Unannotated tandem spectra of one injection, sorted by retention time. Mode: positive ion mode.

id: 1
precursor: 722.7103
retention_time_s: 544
peaks:
  423.3460: 1000
  722.7043: 879
  603.5327: 804
  421.3290: 137
  425.3613: 134
  59.0621: 100
  549.4868: 82
  449.3642: 63
  617.5448: 58
  705.5950: 48
  646.6373: 46
  589.5107: 46
  705.4743: 38
  409.3396: 37
  575.5016: 37
  451.3777: 31

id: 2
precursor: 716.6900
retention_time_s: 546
peaks:
  716.6895: 1000
  699.6021: 310
  59.0627: 164
  460.3494: 60
  601.5128: 51
  600.4761: 34
  609.2520: 26
  575.5196: 25
  375.2894: 23
  575.4994: 22
  411.3671: 19
  714.2776: 19
  460.3762: 15

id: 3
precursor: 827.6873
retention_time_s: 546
peaks:
  827.6804: 1000
  59.0628: 41
  795.6393: 36
  810.5853: 32
  184.0709: 30
  809.7328: 29
  809.6063: 18
  778.7422: 14
  628.5258: 13
  622.6058: 13
  573.4919: 12
  545.4650: 12
  538.4902: 12
  530.3745: 12
  233.1966: 12
  197.0844: 11
  768.4628: 11
  768.5842: 11
  767.5632: 11
  769.5999: 7
  768.4883: 7
  197.0743: 7
  577.5185: 6
  129.1018: 6
  767.6696: 5

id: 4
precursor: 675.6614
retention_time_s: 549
peaks:
  640.6276: 1000
  360.3521: 221
  675.6656: 118
  658.6395: 35

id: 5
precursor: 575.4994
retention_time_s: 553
peaks:
  575.5036: 1000
  279.1586: 134
  280.1624: 125
  149.0229: 94
  205.0856: 67
  206.0880: 35
  150.0269: 33
  237.2218: 12
  297.1913: 9
  239.2372: 6

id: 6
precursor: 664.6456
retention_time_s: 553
peaks:
  664.6460: 1000
  608.3926: 155
  552.3300: 108
  496.2679: 88
  495.2662: 38
  551.3290: 25
  440.2036: 20
  607.3873: 18
  439.2052: 15
  647.6505: 11
  629.5284: 7
  646.6360: 7
  384.1491: 6
  383.1391: 5

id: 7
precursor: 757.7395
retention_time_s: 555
peaks:
  757.7361: 1000
  697.5877: 913
  337.2397: 306
  338.2426: 245
  100.1117: 139
  696.5724: 92
  184.0714: 71
  698.4872: 55
  397.2996: 49
  637.5325: 31

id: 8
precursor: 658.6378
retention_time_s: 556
peaks:
  640.6266: 1000
  658.6422: 145
  360.3516: 144

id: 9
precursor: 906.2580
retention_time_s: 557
peaks:
  906.2584: 1000
  429.0881: 188
  355.0700: 123
  341.0173: 44
  281.0515: 39
  221.0837: 34
  503.1069: 20
  889.2316: 16
  295.1023: 15
  415.0368: 11
  207.0316: 9
  651.1457: 8
  577.1273: 7
  489.0531: 7
  266.9977: 6
  369.1240: 6

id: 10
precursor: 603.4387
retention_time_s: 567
peaks:
  603.4401: 1000
  197.0797: 201
  585.4338: 34
  571.4090: 29
  237.1113: 18
  601.5185: 13
  507.3448: 11
  407.3675: 11
  263.1271: 10
  257.2268: 9
  215.1771: 9
  163.1466: 9
  229.1941: 9
  217.1911: 9
  147.1170: 8
  575.4449: 8
  149.1318: 7
  351.3073: 7
  203.1781: 7
  271.2406: 7
  231.1004: 7
  521.3694: 7
  175.1480: 7
  251.1300: 7
  161.1323: 7
  353.3218: 7
  243.2122: 6
  201.1625: 6
  277.1445: 6

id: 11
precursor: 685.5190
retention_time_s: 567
peaks:
  685.5187: 1000
  197.0793: 151
  430.0892: 42
  667.5117: 18
  342.0258: 17
  341.0119: 16
  355.0656: 13
  535.3858: 9
  591.4637: 8
  161.1369: 8
  468.4158: 8
  177.1604: 8
  263.1259: 8
  121.1034: 8
  231.2054: 8
  237.1126: 8
  683.3364: 7
  207.0278: 7
  441.3074: 7
  189.1591: 7
  149.1305: 7
  373.2402: 7
  313.2975: 6
  429.0908: 6
  629.4784: 6
  221.0767: 5
  440.3709: 5
  356.0666: 5
  524.4657: 5
  495.3510: 5

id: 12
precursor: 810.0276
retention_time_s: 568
peaks:
  578.5168: 1000
  577.5282: 445
  550.4862: 423
  184.0708: 381
  549.4858: 329
  88.1103: 205
  760.7087: 204
  550.5099: 174
  578.4973: 163
  536.4526: 86
  774.6245: 69
  89.1189: 58
  626.5268: 31
  626.5727: 31

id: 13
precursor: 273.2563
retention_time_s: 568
peaks:
  273.2563: 1000
  256.2630: 329
  123.1111: 304
  191.1802: 190
  231.1322: 156
  109.0988: 143
  163.1530: 131
  100.0745: 103
  93.0712: 99
  88.1079: 32

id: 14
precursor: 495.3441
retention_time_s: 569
peaks:
  413.2684: 1000
  197.0845: 175
  463.3172: 123
  477.2542: 83
  102.1294: 64
  477.2347: 49
  103.1306: 39
  301.1453: 33

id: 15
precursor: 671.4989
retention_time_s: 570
peaks:
  671.5027: 1000
  197.0812: 111
  393.2938: 58
  639.4882: 38
  636.5986: 19
  654.4846: 14
  653.5056: 14
  273.2623: 12
  109.0977: 12
  147.1144: 11
  363.2370: 7
  301.1465: 7
  199.1577: 5

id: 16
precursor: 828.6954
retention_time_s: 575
peaks:
  828.7026: 1000
  769.4799: 116
  645.4881: 103
  573.4883: 95
  811.6823: 58
  531.4430: 51
  533.4555: 49
  557.4582: 37
  211.0961: 33
  599.5010: 21
  571.4694: 20
  555.4406: 19
  597.4913: 17
  561.4849: 16
  547.4712: 14
  583.4727: 12
  529.4282: 11
  623.5095: 11
  545.4568: 10
  337.2696: 10
  543.4443: 9
  587.5042: 8
  569.4523: 8
  559.4785: 8
  793.6724: 7
  601.5286: 6
  575.4922: 5
  585.4839: 5
  313.2740: 5
  535.4675: 5

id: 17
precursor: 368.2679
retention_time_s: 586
peaks:
  88.1129: 1000
  368.2649: 617
  89.1160: 349
  90.1196: 88
  351.2266: 41
  323.3171: 32

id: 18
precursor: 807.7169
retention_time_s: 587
peaks:
  807.7115: 1000
  184.0725: 383
  59.0626: 58
  185.0745: 51
  797.6482: 22

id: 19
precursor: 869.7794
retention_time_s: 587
peaks:
  852.7117: 1000
  574.4883: 800
  598.4884: 756
  572.4739: 685
  573.4857: 441
  597.4861: 369
  571.4692: 356
  576.5029: 202
  570.4568: 199
  596.4715: 195
  602.5192: 183
  600.5061: 162
  834.6967: 148
  575.4993: 113
  548.4739: 108
  569.4532: 107
  595.4670: 87
  601.5120: 78
  599.5029: 62
  547.4706: 59
  261.2184: 56
  866.9644: 54
  624.5049: 42
  337.2713: 34
  311.2577: 32

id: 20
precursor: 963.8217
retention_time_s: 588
peaks:
  685.4379: 1000
  797.6703: 222
  573.4816: 154
  373.2117: 114
  88.1108: 113
  573.5059: 109
  823.6530: 88
  903.6471: 79
  59.0627: 71
  599.5220: 70
  647.4749: 45
  86.0713: 44
  325.2121: 39
  903.5978: 39
  823.6794: 38
  652.5370: 34
  647.5280: 33

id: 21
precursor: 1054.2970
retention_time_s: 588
peaks:
  1054.2943: 1000
  355.0693: 170
  429.0876: 102
  503.1062: 90
  281.0500: 77
  221.0830: 44
  1037.2649: 43
  577.1215: 30
  341.0172: 30
  415.0364: 23
  295.1026: 21
  369.1207: 15
  207.0314: 10
  147.0648: 7
  266.9982: 6
  1050.9213: 6

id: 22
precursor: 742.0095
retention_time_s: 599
peaks:
  742.0068: 1000
  577.8478: 245
  659.9332: 116
  576.8499: 9

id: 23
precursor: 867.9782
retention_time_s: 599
peaks:
  523.4718: 1000
  564.8036: 996
  850.7413: 667
  593.4958: 511
  809.5930: 434
  612.8954: 354
  595.4869: 349
  563.8210: 317
  579.5541: 298
  623.4916: 286
  611.8528: 283
  580.5500: 253
  851.7090: 223
  580.5329: 203
  311.2418: 197
  611.8762: 189
  565.8320: 181
  563.7700: 181
  850.7886: 167
  850.8228: 167
  799.6710: 162
  565.8023: 159
  613.9074: 142
  595.4620: 140
  563.7947: 113
  295.2437: 98
  612.8605: 94
  575.5154: 91
  133.1002: 88
  523.4485: 87
  523.4972: 87
  88.1091: 69

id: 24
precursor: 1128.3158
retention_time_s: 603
peaks:
  1128.3137: 1000
  429.0878: 115
  355.0695: 108
  503.1049: 45
  1111.2826: 40
  281.0500: 40
  221.0835: 31
  341.0169: 22
  295.1033: 16
  577.1278: 13
  369.1219: 11
  415.0338: 11
  207.0305: 8
  651.1411: 7
  1124.7006: 6
  1095.2729: 5

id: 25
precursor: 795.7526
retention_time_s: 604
peaks:
  522.4590: 1000
  550.4899: 822
  524.4747: 616
  521.4553: 535
  549.4865: 339
  523.4709: 329
  578.5205: 243
  496.4425: 215
  552.5054: 161
  495.4402: 145
  577.5154: 82
  551.5013: 72
  778.6972: 34

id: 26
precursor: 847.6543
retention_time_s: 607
peaks:
  576.5031: 1000
  574.4881: 811
  550.4875: 757
  575.4996: 743
  548.4731: 633
  549.4845: 610
  573.4849: 602
  602.5203: 507
  547.4699: 493
  830.7290: 469
  601.5175: 274
  263.2365: 75
  812.7192: 73
  845.0526: 66
  604.5359: 55
  578.5183: 48
  237.2215: 39
  264.2400: 38
  313.2735: 31

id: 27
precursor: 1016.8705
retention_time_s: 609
peaks:
  1016.8639: 1000
  999.6783: 797
  956.6908: 198
  956.7274: 149
  88.1130: 116
  549.4987: 109
  852.7130: 106
  957.6796: 91
  575.5114: 91
  574.4873: 83
  573.4922: 81
  701.4200: 60
  998.6834: 56
  677.4403: 53
  877.6929: 52
  999.7959: 48
  999.7360: 45
  703.4305: 42
  957.7225: 37
  998.6700: 32
  956.7643: 31
  951.6965: 31
  951.7401: 31
  879.7472: 30
  998.6221: 24

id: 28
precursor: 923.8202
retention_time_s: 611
peaks:
  602.5231: 1000
  906.7651: 850
  624.5070: 603
  604.5388: 573
  601.5189: 564
  626.5217: 392
  576.5065: 332
  623.5030: 314
  603.5358: 306
  650.5208: 272
  578.5217: 233
  575.5013: 204
  625.5182: 192
  577.5146: 138
  339.2897: 119
  649.5175: 113
  888.7599: 88
  920.8375: 74
  287.2373: 73
  340.2916: 64
  337.2736: 62
  652.5349: 55
  269.2268: 53
  203.1800: 45
  600.5081: 42
  285.2216: 38
  288.2404: 36
  338.2769: 35
  550.4868: 32
  313.2551: 31

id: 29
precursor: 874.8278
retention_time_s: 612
peaks:
  577.5081: 1000
  576.5043: 919
  857.7479: 850
  601.5093: 849
  575.4970: 802
  600.5046: 663
  574.4886: 455
  603.5246: 416
  602.5208: 305
  579.5240: 219
  578.5202: 210
  599.5014: 203
  573.4861: 148
  839.7380: 114
  871.9818: 58
  263.2348: 47
  264.2392: 35

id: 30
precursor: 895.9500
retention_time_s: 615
peaks:
  551.4998: 1000
  623.5026: 531
  860.7079: 212
  598.4805: 183
  878.7313: 180
  808.5674: 174
  88.1129: 161
  808.6071: 125
  830.6707: 97
  608.8654: 95
  879.7347: 92
  827.7102: 91
  592.8397: 90
  311.2398: 90
  879.7751: 86
  550.4970: 82
  827.6896: 78
  575.5244: 74
  593.8430: 74
  622.5204: 69
  549.4889: 62

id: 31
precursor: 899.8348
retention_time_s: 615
peaks:
  882.7601: 1000
  602.5201: 896
  600.5054: 854
  601.5172: 677
  599.5020: 611
  604.5361: 376
  603.5355: 212
  864.7523: 148
  626.5219: 145
  576.5064: 122
  575.5028: 73
  598.4905: 71
  625.5182: 67
  896.9157: 59
  263.2372: 54
  339.2898: 51
  628.5374: 50
  578.5206: 47
  261.2216: 45
  597.4846: 36
  337.2738: 33
  577.5163: 30
  340.2927: 30

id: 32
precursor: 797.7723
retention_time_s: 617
peaks:
  524.4745: 1000
  552.5060: 556
  523.4714: 549
  551.5032: 238

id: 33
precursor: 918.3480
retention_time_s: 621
peaks:
  613.8907: 1000
  918.3503: 886
  614.8987: 276
  612.8854: 270

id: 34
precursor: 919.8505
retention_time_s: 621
peaks:
  614.8953: 1000
  919.8504: 712
  613.8911: 511
  88.1136: 178
  615.8972: 144

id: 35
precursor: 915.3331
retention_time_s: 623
peaks:
  915.3311: 1000
  611.8777: 717
  610.8712: 689
  612.8841: 538
  613.8909: 251
  609.8666: 104
  614.8929: 39

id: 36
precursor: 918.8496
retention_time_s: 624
peaks:
  613.8905: 1000
  614.8959: 267
  612.8857: 105
  918.8430: 33

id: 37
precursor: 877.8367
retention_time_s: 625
peaks:
  578.5172: 1000
  577.5109: 813
  604.5314: 754
  603.5247: 656
  579.5232: 491
  580.5255: 367
  576.5032: 366
  602.5195: 278
  860.7696: 213
  575.5016: 101
  605.5394: 86
  606.5441: 73
  601.5159: 53

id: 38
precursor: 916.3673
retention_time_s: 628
peaks:
  611.8787: 1000
  612.8856: 886
  613.8918: 353
  610.8707: 110
  614.8987: 41

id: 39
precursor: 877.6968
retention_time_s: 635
peaks:
  578.5208: 1000
  604.5378: 861
  577.5178: 821
  603.5339: 636
  576.5070: 413
  580.5366: 325
  575.5038: 270
  579.5340: 201
  860.7789: 163
  606.5515: 127
  605.5505: 60
  875.0089: 52
  265.2533: 48

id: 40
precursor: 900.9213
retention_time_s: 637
peaks:
  601.5181: 1000
  603.5348: 491
  883.7676: 172
  599.5058: 46

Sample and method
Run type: pooled QC
Method: positive mode
Study: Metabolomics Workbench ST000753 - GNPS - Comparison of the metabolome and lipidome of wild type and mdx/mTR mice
